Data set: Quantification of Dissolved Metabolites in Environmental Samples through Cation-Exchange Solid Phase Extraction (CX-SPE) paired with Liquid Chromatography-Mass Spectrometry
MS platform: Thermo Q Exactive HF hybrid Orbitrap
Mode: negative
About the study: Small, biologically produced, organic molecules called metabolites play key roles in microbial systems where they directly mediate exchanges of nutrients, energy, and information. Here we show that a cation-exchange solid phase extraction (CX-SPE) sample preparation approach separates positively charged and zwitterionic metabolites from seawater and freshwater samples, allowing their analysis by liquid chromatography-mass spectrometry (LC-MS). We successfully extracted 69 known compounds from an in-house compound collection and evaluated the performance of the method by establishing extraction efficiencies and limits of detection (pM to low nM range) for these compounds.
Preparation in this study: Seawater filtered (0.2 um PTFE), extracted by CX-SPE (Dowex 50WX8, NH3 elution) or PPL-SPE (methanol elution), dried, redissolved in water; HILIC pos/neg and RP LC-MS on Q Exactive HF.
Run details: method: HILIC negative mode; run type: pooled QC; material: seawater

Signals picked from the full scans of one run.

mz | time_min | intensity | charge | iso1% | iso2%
140.965 | 2.94 | 3.0e5 | - | - | -
79.956 | 2.95 | 1.4e6 | - | - | -
153.981 | 2.97 | 4.1e5 | - | - | -
122.035 | 3.00 | 3.1e5 | - | - | -
96.976 | 3.02 | 6.2e5 | - | - | -
106.040 | 3.06 | 1.3e7 | 1 | 5 | 1
91.029 | 3.06 | 1.5e6 | - | - | -
65.013 | 3.06 | 1.3e6 | - | - | -
82.040 | 3.06 | 1.1e6 | - | - | -
92.024 | 3.06 | 9.0e5 | - | - | -
105.045 | 3.06 | 6.2e5 | - | - | -
131.035 | 3.06 | 5.2e5 | - | - | -
136.051 | 3.06 | 5.2e5 | - | - | -
82.029 | 3.06 | 4.4e5 | - | - | -
159.067 | 3.06 | 4.0e5 | - | - | -
124.051 | 3.06 | 3.8e5 | - | - | -
122.035 | 3.06 | 3.2e5 | - | - | -
66.009 | 3.08 | 3.4e5 | - | - | -
125.035 | 3.08 | 2.9e5 | - | - | -
61.987 | 3.12 | 2.0e6 | - | - | -
96.976 | 3.12 | 5.5e5 | - | - | -
119.975 | 3.14 | 1.8e6 | 1 | 2 | 5
129.060 | 3.16 | 3.5e6 | 1 | 6 | -
65.013 | 3.17 | 9.8e5 | - | - | -
68.013 | 3.17 | 4.0e5 | - | - | -
122.035 | 3.17 | 3.1e5 | - | - | -
61.987 | 3.22 | 1.9e6 | - | - | -
96.976 | 3.23 | 5.5e5 | - | - | -
61.987 | 3.28 | 2.1e6 | - | - | -
116.928 | 3.31 | 8.1e5 | - | - | -
133.991 | 3.31 | 4.4e5 | - | - | -
228.034 | 3.41 | 4.1e5 | - | - | -
336.328 | 3.41 | 2.9e5 | - | - | -
130.040 | 3.42 | 5.7e5 | 1 | 8 | -
186.078 | 3.42 | 3.4e5 | - | - | -
90.009 | 3.42 | 3.2e5 | - | - | -
93.008 | 3.42 | 2.7e5 | - | - | -
61.987 | 3.50 | 1.9e6 | - | - | -
200.002 | 3.52 | 6.1e5 | 1 | 8 | 6
148.062 | 3.53 | 4.8e5 | 1 | 10 | -
136.991 | 3.55 | 8.8e5 | 1 | 5 | 6
131.035 | 3.56 | 5.2e5 | - | - | -
147.067 | 3.56 | 4.4e5 | - | - | -
122.035 | 3.56 | 3.5e5 | - | - | -
135.067 | 3.56 | 2.7e5 | - | - | -
61.987 | 3.64 | 2.0e6 | - | - | -
173.986 | 3.75 | 1.1e6 | 1 | 6 | 4
227.997 | 3.80 | 3.6e6 | 1 | 8 | 5
133.051 | 3.80 | 8.5e5 | - | - | -
163.062 | 3.80 | 7.0e5 | - | - | -
110.035 | 3.80 | 5.0e5 | - | - | -
111.055 | 3.80 | 3.7e5 | - | - | -
61.987 | 3.83 | 2.0e6 | - | - | -
194.906 | 3.83 | 2.9e5 | - | - | -
169.976 | 3.88 | 1.0e6 | - | - | -
116.928 | 3.88 | 7.2e5 | - | - | -
109.040 | 3.89 | 1.4e6 | - | - | -
82.040 | 3.89 | 9.1e5 | - | - | -
92.024 | 3.89 | 7.6e5 | - | - | -
96.976 | 3.89 | 7.1e5 | - | - | -
107.043 | 3.89 | 6.0e5 | 1 | 6 | -
150.067 | 3.89 | 3.4e5 | - | - | -
186.078 | 3.89 | 3.4e5 | 1 | 12 | -
122.035 | 3.89 | 3.1e5 | - | - | -
61.987 | 3.91 | 2.0e6 | - | - | -
95.024 | 3.98 | 2.8e5 | - | - | -
66.009 | 3.98 | 2.7e5 | - | - | -
65.013 | 4.00 | 9.5e5 | - | - | -
114.019 | 4.08 | 1.1e6 | - | - | -
115.026 | 4.13 | 1.9e6 | 1 | 4 | -
82.040 | 4.13 | 8.6e5 | - | - | -
131.036 | 4.14 | 4.7e5 | - | - | -
153.019 | 4.16 | 3.4e5 | 1 | 10 | -
116.928 | 4.19 | 7.3e5 | - | - | -
61.987 | 4.22 | 2.2e6 | - | - | -
96.976 | 4.27 | 7.0e5 | - | - | -
108.996 | 4.42 | 4.3e5 | - | - | -
132.056 | 4.61 | 1.2e6 | 1 | 9 | -
120.056 | 4.61 | 7.9e5 | - | - | -
130.040 | 4.61 | 6.5e5 | - | - | -
105.045 | 4.61 | 5.6e5 | - | - | -
133.051 | 4.61 | 5.1e5 | - | - | -
131.036 | 4.61 | 4.8e5 | 1 | 7 | 24
118.040 | 4.61 | 4.5e5 | 1 | 5 | -
147.067 | 4.61 | 3.5e5 | - | - | -
90.009 | 4.61 | 2.7e5 | - | - | -
82.040 | 4.63 | 9.5e5 | 1 | 3 | -
101.023 | 4.70 | 5.4e5 | - | - | -
154.947 | 4.70 | 3.2e5 | - | - | -
116.928 | 4.80 | 7.0e5 | - | - | -
101.023 | 4.80 | 6.3e5 | - | - | -
172.957 | 4.81 | 8.0e5 | - | - | -
227.997 | 4.81 | 6.1e5 | 1 | 9 | -
134.046 | 4.91 | 4.9e5 | - | - | -
96.976 | 4.94 | 7.0e5 | - | - | -
135.067 | 4.95 | 2.8e5 | - | - | -
82.029 | 4.97 | 2.9e5 | - | - | -
65.013 | 5.05 | 1.5e6 | - | - | -
66.009 | 5.05 | 3.6e5 | - | - | -
90.009 | 5.05 | 3.3e5 | - | - | -
94.029 | 5.08 | 7.0e5 | 1 | 7 | -
134.046 | 5.08 | 5.2e5 | - | - | -
65.013 | 5.11 | 1.3e6 | - | - | -
126.904 | 5.22 | 8.7e5 | - | - | -
61.978 | 5.25 | 9.5e5 | - | - | -
121.051 | 5.31 | 8.1e5 | - | - | -
106.040 | 5.32 | 1.7e7 | 1 | 5 | -
65.013 | 5.32 | 1.8e6 | - | - | -
145.051 | 5.32 | 9.6e5 | - | - | -
131.036 | 5.32 | 8.2e5 | - | - | -
130.040 | 5.32 | 8.1e5 | - | - | -
61.997 | 5.32 | 7.0e5 | - | - | -
90.009 | 5.32 | 6.6e5 | - | - | -
66.009 | 5.32 | 5.8e5 | - | - | -
122.035 | 5.32 | 4.9e5 | - | - | -
93.008 | 5.32 | 4.4e5 | - | - | -
116.024 | 5.32 | 3.7e5 | - | - | -
108.019 | 5.32 | 3.7e5 | - | - | -
175.062 | 5.32 | 3.4e5 | - | - | -
65.997 | 5.32 | 3.0e5 | - | - | -
99.019 | 5.32 | 2.7e5 | - | - | -
149.046 | 5.32 | 2.7e5 | - | - | -
283.265 | 5.34 | 1.6e6 | - | - | -
96.976 | 5.34 | 6.0e5 | - | - | -
256.237 | 5.37 | 4.7e5 | - | - | -
62.996 | 5.39 | 2.8e6 | - | - | -
61.978 | 5.39 | 1.2e6 | - | - | -
249.977 | 5.39 | 3.8e5 | - | - | -
62.114 | 5.40 | 5.5e5 | - | - | -
61.861 | 5.40 | 5.0e5 | - | - | -
61.996 | 5.42 | 1.3e6 | - | - | -
107.043 | 5.43 | 6.6e5 | - | - | -
96.976 | 5.43 | 6.0e5 | - | - | -
114.935 | 5.43 | 4.6e5 | - | - | -
159.067 | 5.43 | 4.5e5 | - | - | -
198.078 | 5.43 | 3.5e5 | - | - | -
183.037 | 5.43 | 2.8e5 | - | - | -
144.056 | 5.43 | 2.8e5 | - | - | -
146.965 | 5.45 | 4.4e6 | - | - | -
61.978 | 5.46 | 1.1e6 | - | - | -
186.078 | 5.46 | 4.7e5 | - | - | -
175.062 | 5.46 | 2.9e5 | - | - | -
515.175 | 5.48 | 3.7e5 | - | - | -
61.987 | 5.49 | 5.6e8 | 1 | 0 | 1
273.077 | 5.49 | 2.9e6 | - | - | -
62.984 | 5.49 | 2.5e6 | - | - | -
124.983 | 5.49 | 1.1e6 | - | - | -
161.913 | 5.49 | 9.4e5 | - | - | -
248.894 | 5.49 | 8.1e5 | - | - | -
115.920 | 5.49 | 3.4e5 | - | - | -
250.892 | 5.51 | 4.0e5 | - | - | -
61.001 | 5.54 | 4.5e5 | - | - | -
166.017 | 5.54 | 3.9e5 | - | - | -
179.087 | 5.55 | 1.7e6 | 1 | 7 | -
180.094 | 5.55 | 2.8e5 | - | - | -
235.954 | 5.57 | 3.1e5 | - | - | -
107.035 | 5.74 | 1.9e6 | - | - | -
130.040 | 5.74 | 5.8e5 | - | - | -
133.051 | 5.74 | 5.0e5 | - | - | -
171.067 | 5.74 | 4.2e5 | - | - | -
114.935 | 5.77 | 4.3e5 | - | - | -
106.040 | 5.80 | 1.1e7 | 1 | 5 | -
109.040 | 5.80 | 1.6e6 | 1 | 5 | -
91.029 | 5.80 | 1.3e6 | - | - | -
65.013 | 5.80 | 1.1e6 | - | - | -
82.040 | 5.80 | 1.1e6 | - | - | -
132.056 | 5.80 | 1.1e6 | - | - | -
92.024 | 5.80 | 8.6e5 | 1 | 4 | 11
145.051 | 5.80 | 7.6e5 | - | - | -
121.051 | 5.80 | 6.3e5 | - | - | -
81.045 | 5.80 | 5.1e5 | - | - | -
136.051 | 5.80 | 4.9e5 | - | - | -
163.062 | 5.80 | 4.9e5 | - | - | -
123.056 | 5.80 | 4.0e5 | - | - | -
110.035 | 5.80 | 3.9e5 | - | - | -
134.035 | 5.80 | 3.8e5 | - | - | -
150.067 | 5.80 | 3.8e5 | - | - | -
118.040 | 5.80 | 3.8e5 | - | - | -
147.067 | 5.80 | 3.6e5 | - | - | -
159.067 | 5.80 | 3.5e5 | - | - | -
124.051 | 5.80 | 3.4e5 | - | - | -
122.035 | 5.80 | 3.4e5 | - | - | -
111.055 | 5.80 | 3.0e5 | - | - | -
107.024 | 5.80 | 2.8e5 | - | - | -
95.024 | 5.80 | 2.7e5 | - | - | -
96.056 | 5.80 | 2.7e5 | - | - | -
68.013 | 5.85 | 4.9e5 | - | - | -
66.009 | 5.85 | 3.5e5 | - | - | -
186.078 | 5.85 | 3.3e5 | - | - | -
61.001 | 5.88 | 3.8e5 | - | - | -
120.056 | 5.93 | 7.3e5 | - | - | -
105.045 | 5.93 | 5.3e5 | - | - | -
131.036 | 5.93 | 4.4e5 | - | - | -
148.051 | 5.93 | 4.2e5 | - | - | -
82.029 | 5.93 | 4.0e5 | - | - | -
122.035 | 5.93 | 2.8e5 | - | - | -
200.002 | 5.96 | 8.6e5 | - | - | -
89.023 | 5.97 | 7.8e5 | - | - | -
96.976 | 5.97 | 7.1e5 | - | - | -
102.027 | 6.05 | 3.5e5 | - | - | -
101.023 | 6.19 | 8.6e6 | - | - | -
61.987 | 6.25 | 2.9e6 | - | - | -
116.928 | 6.25 | 5.7e5 | - | - | -
122.035 | 6.27 | 2.8e5 | - | - | -
255.233 | 6.32 | 2.6e6 | - | - | -
102.027 | 6.32 | 3.8e5 | - | - | -
92.024 | 6.43 | 6.9e5 | - | - | -
66.009 | 6.43 | 2.7e5 | - | - | -
85.028 | 6.49 | 2.7e5 | - | - | -
169.098 | 6.68 | 3.7e5 | - | - | -
96.976 | 6.71 | 7.0e5 | - | - | -
61.001 | 6.79 | 3.8e5 | - | - | -
106.040 | 6.85 | 7.1e6 | 1 | 6 | -
65.013 | 6.85 | 7.3e5 | - | - | -
92.024 | 6.85 | 5.9e5 | - | - | -
120.056 | 6.85 | 4.2e5 | - | - | -
163.062 | 6.85 | 3.8e5 | - | - | -
136.051 | 6.85 | 3.5e5 | - | - | -
133.051 | 6.85 | 3.3e5 | - | - | -
122.035 | 6.85 | 3.1e5 | - | - | -
110.035 | 6.85 | 3.1e5 | - | - | -
159.067 | 6.85 | 2.8e5 | - | - | -
118.040 | 6.85 | 2.7e5 | - | - | -
200.002 | 6.88 | 2.4e7 | 1 | 7 | 4
61.987 | 6.88 | 2.5e6 | - | - | -
96.976 | 6.88 | 6.6e5 | - | - | -
221.984 | 6.88 | 3.1e5 | - | - | -
116.928 | 6.96 | 6.0e5 | - | - | -
61.987 | 7.04 | 2.5e6 | - | - | -
121.051 | 7.19 | 4.3e5 | - | - | -
130.040 | 7.19 | 4.0e5 | - | - | -
61.001 | 7.19 | 3.5e5 | - | - | -
131.036 | 7.19 | 3.3e5 | - | - | -
111.019 | 7.22 | 5.1e5 | - | - | -
61.987 | 7.24 | 2.5e6 | - | - | -
116.928 | 7.24 | 6.1e5 | - | - | -
139.006 | 7.29 | 5.6e5 | - | - | -
155.009 | 7.30 | 1.0e6 | - | - | -
111.019 | 7.30 | 7.8e5 | 1 | 4 | -
116.928 | 7.30 | 6.1e5 | - | - | -
61.987 | 7.43 | 2.5e6 | - | - | -
124.991 | 7.49 | 8.3e5 | - | - | -
128.034 | 7.49 | 7.2e5 | 1 | 6 | -
206.047 | 7.49 | 6.1e5 | - | - | -
65.013 | 7.49 | 5.6e5 | - | - | -
145.051 | 7.49 | 4.6e5 | - | - | -
136.051 | 7.49 | 3.4e5 | - | - | -
103.039 | 7.50 | 1.4e6 | 1 | 4 | -
79.956 | 7.69 | 2.7e5 | - | - | -
61.987 | 7.80 | 2.3e6 | - | - | -
172.991 | 7.83 | 2.5e6 | 1 | 6 | 5
96.976 | 7.88 | 7.9e5 | - | - | -
228.034 | 7.94 | 4.1e5 | 1 | 9 | -
75.008 | 7.97 | 5.1e5 | - | - | -
166.054 | 7.99 | 2.6e7 | - | - | -
61.987 | 7.99 | 2.7e6 | - | - | -
194.906 | 7.99 | 3.7e5 | - | - | -
139.965 | 8.07 | 6.6e5 | - | - | -
96.959 | 8.07 | 5.6e5 | - | - | -
208.935 | 8.22 | 3.8e5 | - | - | -
170.996 | 8.24 | 6.2e5 | - | - | -
167.057 | 8.30 | 1.4e6 | - | - | -
137.035 | 8.30 | 3.9e5 | 1 | 9 | -
232.925 | 8.30 | 3.3e5 | - | - | -
96.976 | 8.33 | 8.0e5 | - | - | -
61.001 | 8.36 | 4.1e5 | - | - | -
168.050 | 8.41 | 1.2e6 | - | - | -
100.985 | 8.41 | 3.9e5 | - | - | -
256.087 | 8.41 | 3.2e5 | - | - | -
145.051 | 8.44 | 5.2e5 | - | - | -
92.024 | 8.44 | 4.4e5 | - | - | -
254.883 | 8.46 | 9.9e5 | - | - | -
252.885 | 8.46 | 9.7e5 | - | - | -
330.862 | 8.46 | 3.7e5 | 1 | 16 | 97
182.825 | 8.46 | 3.5e5 | - | - | -
80.916 | 8.47 | 1.4e7 | - | - | -
78.918 | 8.47 | 1.1e7 | - | - | -
142.917 | 8.47 | 1.5e6 | - | - | -
140.919 | 8.47 | 1.5e6 | - | - | -
65.013 | 8.50 | 6.6e5 | - | - | -
120.056 | 8.50 | 4.5e5 | - | - | -
105.045 | 8.50 | 3.8e5 | - | - | -
130.040 | 8.50 | 3.8e5 | - | - | -
131.036 | 8.50 | 3.7e5 | - | - | -
133.051 | 8.50 | 3.2e5 | - | - | -
66.009 | 8.50 | 2.8e5 | - | - | -
61.987 | 8.67 | 2.1e6 | - | - | -
155.001 | 8.78 | 8.8e5 | - | - | -
61.987 | 8.80 | 2.0e6 | - | - | -
173.957 | 8.80 | 3.2e5 | - | - | -
167.997 | 8.81 | 4.8e5 | - | - | -
165.981 | 8.81 | 3.1e5 | - | - | -
79.956 | 8.95 | 2.7e5 | - | - | -
137.986 | 9.00 | 8.0e6 | 1 | 2 | 5
120.959 | 9.00 | 3.8e5 | - | - | -
79.956 | 9.00 | 3.2e5 | - | - | -
61.987 | 9.11 | 1.9e6 | - | - | -
154.947 | 9.13 | 1.3e6 | - | - | -
172.958 | 9.14 | 3.2e6 | - | - | -
88.003 | 9.38 | 3.8e5 | - | - | -
208.935 | 9.39 | 4.0e6 | - | - | -
246.058 | 9.41 | 2.2e6 | 1 | 8 | 37
134.894 | 9.41 | 1.5e6 | - | - | -
109.040 | 9.41 | 9.6e5 | - | - | -
196.065 | 9.41 | 8.0e5 | 1 | 6 | 4
92.927 | 9.41 | 7.3e5 | - | - | -
94.924 | 9.41 | 4.9e5 | - | - | -
209.934 | 9.41 | 4.1e5 | 1 | 14 | 36
132.867 | 9.41 | 3.9e5 | - | - | -
96.969 | 9.42 | 1.0e6 | - | - | -
169.834 | 9.42 | 4.8e5 | - | - | -
136.891 | 9.42 | 4.7e5 | - | - | -
167.836 | 9.42 | 4.4e5 | - | - | -
98.966 | 9.42 | 4.0e5 | - | - | -
140.071 | 9.42 | 3.2e5 | 1 | 9 | -
210.932 | 9.44 | 1.7e6 | - | - | -
286.913 | 9.49 | 9.0e5 | - | - | -
80.964 | 9.49 | 7.2e5 | - | - | -
288.910 | 9.49 | 4.2e5 | - | - | -
61.987 | 9.53 | 1.9e6 | - | - | -
100.985 | 9.69 | 4.4e5 | - | - | -
61.987 | 9.74 | 1.8e6 | - | - | -
141.066 | 9.75 | 4.4e5 | - | - | -
135.029 | 9.86 | 5.6e5 | 1 | 5 | -
107.035 | 9.92 | 1.9e6 | 1 | 4 | -
120.056 | 9.92 | 5.2e5 | - | - | -
107.043 | 9.92 | 3.2e5 | - | - | -
109.040 | 9.94 | 1.3e6 | 1 | 5 | -
92.024 | 9.94 | 5.4e5 | - | - | -
105.045 | 9.94 | 4.1e5 | - | - | -
61.987 | 9.99 | 2.9e6 | - | - | -
230.013 | 10.21 | 7.5e5 | 1 | 9 | 5
103.039 | 10.32 | 3.2e5 | - | - | -
124.007 | 10.32 | 3.1e5 | - | - | -
128.032 | 10.40 | 9.1e5 | - | - | -
109.040 | 10.43 | 1.6e6 | - | - | -
65.013 | 10.43 | 1.0e6 | - | - | -
68.013 | 10.43 | 5.6e5 | - | - | -
122.035 | 10.43 | 4.0e5 | - | - | -
66.009 | 10.43 | 3.7e5 | - | - | -
95.024 | 10.43 | 3.0e5 | - | - | -
107.024 | 10.43 | 2.9e5 | - | - | -
65.997 | 10.43 | 2.9e5 | - | - | -
124.051 | 10.43 | 2.8e5 | - | - | -
93.008 | 10.43 | 2.8e5 | - | - | -
90.009 | 10.43 | 2.7e5 | - | - | -
95.975 | 10.44 | 5.3e5 | - | - | -
82.029 | 10.49 | 4.3e5 | - | - | -
61.001 | 10.53 | 3.6e5 | - | - | -
61.987 | 10.57 | 2.0e6 | - | - | -
129.019 | 10.57 | 5.6e5 | - | - | -
195.051 | 10.90 | 2.2e6 | 1 | 6 | 1
115.003 | 10.96 | 6.8e5 | 1 | 5 | -
61.987 | 11.02 | 2.1e6 | - | - | -
190.991 | 11.09 | 3.6e5 | 2 | 17 | -
95.979 | 11.27 | 1.4e6 | - | - | -
154.947 | 11.28 | 2.2e6 | - | - | -
232.925 | 11.28 | 8.2e5 | - | - | -
101.060 | 11.28 | 2.7e5 | - | - | -
94.980 | 11.30 | 2.5e7 | - | - | -
172.958 | 11.30 | 5.4e6 | - | - | -
76.969 | 11.30 | 3.4e6 | - | - | -
173.957 | 11.30 | 5.3e5 | 1 | 17 | -
174.954 | 11.30 | 3.7e5 | - | - | -
66.009 | 11.40 | 2.8e5 | - | - | -
165.019 | 11.59 | 2.3e6 | 1 | 8 | -
121.029 | 11.59 | 8.8e5 | 1 | 8 | -
351.042 | 11.59 | 6.9e5 | 1 | 15 | -
116.928 | 11.61 | 5.1e5 | - | - | -
96.976 | 11.79 | 8.8e5 | - | - | -
116.928 | 11.94 | 3.4e5 | - | - | -
61.001 | 12.06 | 3.9e5 | - | - | -
248.974 | 12.22 | 2.1e7 | - | - | -
61.987 | 12.22 | 1.0e7 | - | - | -
107.035 | 12.22 | 3.7e6 | 1 | 4 | -
121.051 | 12.22 | 1.5e6 | - | - | -
66.009 | 12.22 | 9.8e5 | - | - | -
116.928 | 12.22 | 9.3e5 | - | - | -
134.894 | 12.22 | 8.6e5 | - | - | -
148.051 | 12.22 | 7.7e5 | 1 | 4 | -
131.036 | 12.22 | 7.5e5 | - | - | -
133.051 | 12.22 | 6.3e5 | - | - | -
100.985 | 12.22 | 6.3e5 | - | - | -
122.035 | 12.22 | 6.3e5 | - | - | -
118.040 | 12.22 | 5.9e5 | - | - | -
134.035 | 12.22 | 5.8e5 | - | - | -
136.051 | 12.22 | 5.4e5 | - | - | -
171.067 | 12.22 | 5.0e5 | - | - | -
120.056 | 12.22 | 5.0e5 | - | - | -
159.067 | 12.22 | 4.8e5 | - | - | -
90.009 | 12.22 | 4.5e5 | - | - | -
72.992 | 12.22 | 4.2e5 | - | - | -
175.062 | 12.22 | 4.2e5 | - | - | -
147.067 | 12.22 | 4.0e5 | - | - | -
146.965 | 12.22 | 3.7e5 | - | - | -
80.011 | 12.22 | 3.3e5 | - | - | -
135.067 | 12.22 | 3.3e5 | - | - | -
108.019 | 12.22 | 3.2e5 | - | - | -
114.019 | 12.22 | 2.7e5 | - | - | -
229.018 | 12.28 | 3.4e5 | - | - | -
